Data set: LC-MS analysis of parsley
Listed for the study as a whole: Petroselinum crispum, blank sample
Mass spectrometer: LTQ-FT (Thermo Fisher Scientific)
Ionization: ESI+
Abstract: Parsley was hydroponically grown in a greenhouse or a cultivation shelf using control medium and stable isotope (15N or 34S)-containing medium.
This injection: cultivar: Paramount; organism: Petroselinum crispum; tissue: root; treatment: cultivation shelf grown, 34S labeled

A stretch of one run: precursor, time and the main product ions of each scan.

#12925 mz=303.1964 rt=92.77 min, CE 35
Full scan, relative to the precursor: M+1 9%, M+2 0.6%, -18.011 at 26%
strong (>30%): 243.1339 261.2130 285.2516
medium (5-30%): 110.8987 152.9953 159.0821 173.1013 179.0623 191.0869 201.1432 205.1538 215.1970 219.1933 233.1449 257.2748 275.1831
weak (<5%): 163.0160 177.0999

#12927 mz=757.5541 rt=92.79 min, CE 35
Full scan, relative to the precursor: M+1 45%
strong (>30%): 281.1075 479.4079 501.5053
medium (5-30%): 265.1154 311.3773 325.1856 341.3274 368.3606 444.9967 497.5184 503.0514 519.4423 554.5396 561.3961 609.7023 631.6863 698.3256 713.9230 721.9446 739.4422 740.4551 744.7067

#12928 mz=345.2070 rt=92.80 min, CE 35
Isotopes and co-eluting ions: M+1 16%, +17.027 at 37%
strong (>30%): 285.2910 303.2937
medium (5-30%): 203.0624 243.2742 247.1324 261.2684 284.2287 309.2659 326.3879 327.3246

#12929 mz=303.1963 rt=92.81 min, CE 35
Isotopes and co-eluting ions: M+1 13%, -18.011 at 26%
strong (>30%): 243.1380 261.1662 285.2434
medium (5-30%): 110.8488 153.0310 178.9787 191.0570 205.0916 215.1127 219.2032 233.2253 257.2402 275.2645
weak (<5%): 159.0085 187.0340

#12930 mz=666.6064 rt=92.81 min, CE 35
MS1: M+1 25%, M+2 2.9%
strong (>30%): 582.2413 591.8371 630.5051 636.3548 648.3641
medium (5-30%): 307.0481 332.1422 439.5054 449.4674 501.5835 504.3636 546.7155 551.6657 572.8724 609.5434 610.9179 629.0087 634.3585 639.7559 642.8464 644.5208 649.6024

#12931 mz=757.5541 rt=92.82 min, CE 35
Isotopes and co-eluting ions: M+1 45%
strong (>30%): 281.1556 282.0280 501.4387 502.5328 539.3036 557.2947 670.4776 740.4346 741.4463
medium (5-30%): 264.8915 267.9500 300.0919 390.1199 397.4078 429.3679 480.4570 497.7120 503.9283 508.3993 574.5029 581.5688 695.2687

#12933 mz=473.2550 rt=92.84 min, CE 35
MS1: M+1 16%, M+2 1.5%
strong (>30%): 191.0375 193.1878 213.2650 226.1170 227.2307 248.1748 269.1721 273.2198 286.2198 296.1656 311.2817 314.3521 315.2993 322.2624 339.2507 340.3139 349.3786 353.3726 367.1991 377.4405 381.3798 455.2746

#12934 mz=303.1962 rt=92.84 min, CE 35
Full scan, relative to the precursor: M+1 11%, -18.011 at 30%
strong (>30%): 243.1613 261.1943 285.2185
medium (5-30%): 110.9015 153.0319 158.9460 173.0667 177.1378 179.0186 191.0811 201.1411 205.1277 215.1299 219.2155 257.2542 275.2089
weak (<5%): 145.1498 162.9986 164.9782 259.1381

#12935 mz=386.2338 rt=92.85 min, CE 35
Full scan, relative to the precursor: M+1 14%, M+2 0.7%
strong (>30%): 284.2109 326.2225 344.3245
medium (5-30%): 216.2395 218.2012 258.1195 302.3349

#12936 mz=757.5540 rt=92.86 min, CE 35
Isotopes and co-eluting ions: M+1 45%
strong (>30%): 281.1229 282.1471 429.0740 741.5319
medium (5-30%): 246.3067 266.1864 299.0749 331.3680 341.1802 379.3009 430.2939 498.4411 504.1629 588.4504 610.9916 629.6504 659.8359 675.0222 715.4720 727.4351 740.1042 749.5113

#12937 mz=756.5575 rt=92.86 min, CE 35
strong (>30%): 342.3498 404.1768 437.5243 500.8918 573.1750 577.2542 609.4033 612.7081 685.9081 737.7581 738.4567
medium (5-30%): 400.9153 401.7740 439.6833 457.5093 571.4454 594.9532 601.0791 608.6022 614.7783 626.4177 693.7485

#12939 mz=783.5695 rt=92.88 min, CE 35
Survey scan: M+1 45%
strong (>30%): 503.4919 765.4992
medium (5-30%): 368.4102 447.1863 471.3128 505.4297 512.4910 521.6509 541.4620 566.6818 614.5724 616.7837 639.8492 642.7960 651.5306 669.2291 687.2382 692.4745 722.8881 733.1100 740.6772 764.2753

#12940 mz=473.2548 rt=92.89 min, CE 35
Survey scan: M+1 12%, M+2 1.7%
strong (>30%): 159.0924 192.9217 203.1483 217.0956 245.1902 247.1769 248.2949 269.0122 273.0815 287.2378 296.3047 297.2810 311.2732 314.2458 315.2531 325.3195 339.1558 340.2257 349.3776 363.3390 377.3608 381.3441

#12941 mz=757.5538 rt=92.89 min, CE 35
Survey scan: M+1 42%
strong (>30%): 281.1544 501.5431
medium (5-30%): 265.2762 325.9669 341.0377 356.0974 439.3603 461.2056 480.4476 495.3737 498.6962 502.4224 503.9989 581.5219 586.8870 607.3647 657.6796 699.2917 712.1867 724.6265 735.3091 740.9827

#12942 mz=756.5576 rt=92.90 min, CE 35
strong (>30%): 704.4208 726.2726 737.5014 738.4470
medium (5-30%): 496.5197 505.4872 546.8239 608.3798 612.4601 629.6418 640.4683 643.4332 658.6080 672.1763 688.9762 695.5989 700.6422 709.4062 714.6201 723.2819 724.6050 727.6213

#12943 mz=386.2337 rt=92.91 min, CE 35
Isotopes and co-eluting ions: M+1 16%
strong (>30%): 284.1835 326.3251 344.3456
medium (5-30%): 216.1696 218.1924 258.2243

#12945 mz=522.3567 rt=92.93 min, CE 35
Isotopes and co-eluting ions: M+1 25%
strong (>30%): 184.0474 504.3879

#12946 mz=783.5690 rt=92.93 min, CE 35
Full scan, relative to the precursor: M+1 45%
strong (>30%): 505.3666 764.5692 765.5305
medium (5-30%): 277.1708 439.2789 441.3596 476.3827 501.5850 521.7584 558.6849 563.3333 602.4540 604.6525 611.1136 625.9219 630.0201 695.4210 702.6384 707.4750 708.7257 722.4869 736.7535

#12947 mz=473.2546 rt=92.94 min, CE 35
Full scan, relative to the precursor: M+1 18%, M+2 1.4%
strong (>30%): 163.1179 165.0828 191.0728 193.0969 199.0741 217.1161 226.1686 227.1642 245.2025 247.1677 273.1411 286.1706 287.2646 296.2377 297.3142 314.3676 325.4001 339.3118 340.2866 353.3624 363.3943 455.4250

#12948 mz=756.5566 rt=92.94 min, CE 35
strong (>30%): 502.7192 504.4091 609.6707 696.0659 724.9510 737.2604 738.5752
medium (5-30%): 261.2825 385.2582 425.3708 442.4174 447.3958 478.7849 501.4612 520.3677 594.6025 597.8837 652.2746 659.0821 671.4622 710.2048 721.3443

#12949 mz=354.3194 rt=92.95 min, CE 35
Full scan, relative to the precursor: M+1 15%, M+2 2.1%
strong (>30%): 313.2223 331.0272
medium (5-30%): 295.1546 336.2664

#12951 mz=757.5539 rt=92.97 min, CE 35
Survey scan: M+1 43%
strong (>30%): 479.5519 497.3476 501.5748 551.5790 627.1569 713.2468 719.0192 725.9636 738.5243 739.6240
medium (5-30%): 445.4796 478.2518 496.4369 502.8284 519.2285 592.8107 609.5530 615.5090 657.3066 659.5945 679.5309 692.6345

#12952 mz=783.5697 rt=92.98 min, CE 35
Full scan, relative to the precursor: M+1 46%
strong (>30%): 443.3263 503.4623 505.6057 523.6151 609.6553 614.4380 645.2491 698.0137 723.5836 733.9023 765.1873
medium (5-30%): 256.0164 447.3074 501.3439 531.1602 597.5889 634.2839 668.9163 685.6531 746.3895 747.5848 748.4413

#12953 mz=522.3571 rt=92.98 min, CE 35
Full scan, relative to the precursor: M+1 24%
strong (>30%): 183.9711 504.4118

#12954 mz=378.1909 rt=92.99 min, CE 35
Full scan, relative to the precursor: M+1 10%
strong (>30%): 228.0749 243.1817 258.1554 270.2935 277.1223 278.2419 280.1870 306.2629 332.2005 360.2830
medium (5-30%): 186.1615 200.1927 202.1026 216.1657 222.1074 242.1485 288.1892 294.1786 324.3308 334.2380 350.4055 359.1747

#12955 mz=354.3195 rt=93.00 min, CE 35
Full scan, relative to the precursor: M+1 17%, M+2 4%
strong (>30%): 313.2802 331.0838
medium (5-30%): 295.2369 336.3829

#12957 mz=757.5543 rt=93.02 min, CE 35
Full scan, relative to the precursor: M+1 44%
strong (>30%): 497.5257 501.5204 659.9875 738.3122 739.3089
medium (5-30%): 311.2045 421.4808 429.2380 448.9786 476.2247 479.4888 495.3599 507.0110 511.4882 550.9783 573.7706 600.4445 656.8658 712.7659 720.1522 724.9310 741.0119

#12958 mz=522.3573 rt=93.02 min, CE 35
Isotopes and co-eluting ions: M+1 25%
strong (>30%): 183.9838 504.4300

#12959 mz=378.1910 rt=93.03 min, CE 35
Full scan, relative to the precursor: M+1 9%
strong (>30%): 228.0774 243.2640 258.2597 270.1243 277.2468 278.2562 280.1390 306.2871 332.3036 360.3537
medium (5-30%): 188.0868 201.9023 207.9652 222.0968 242.2669 288.3504 294.2087 308.3002 324.2610 334.3587 350.3329 359.3827

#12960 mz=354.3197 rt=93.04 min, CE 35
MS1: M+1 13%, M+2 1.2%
strong (>30%): 313.3036 331.1209
medium (5-30%): 336.2964
weak (<5%): 295.2039
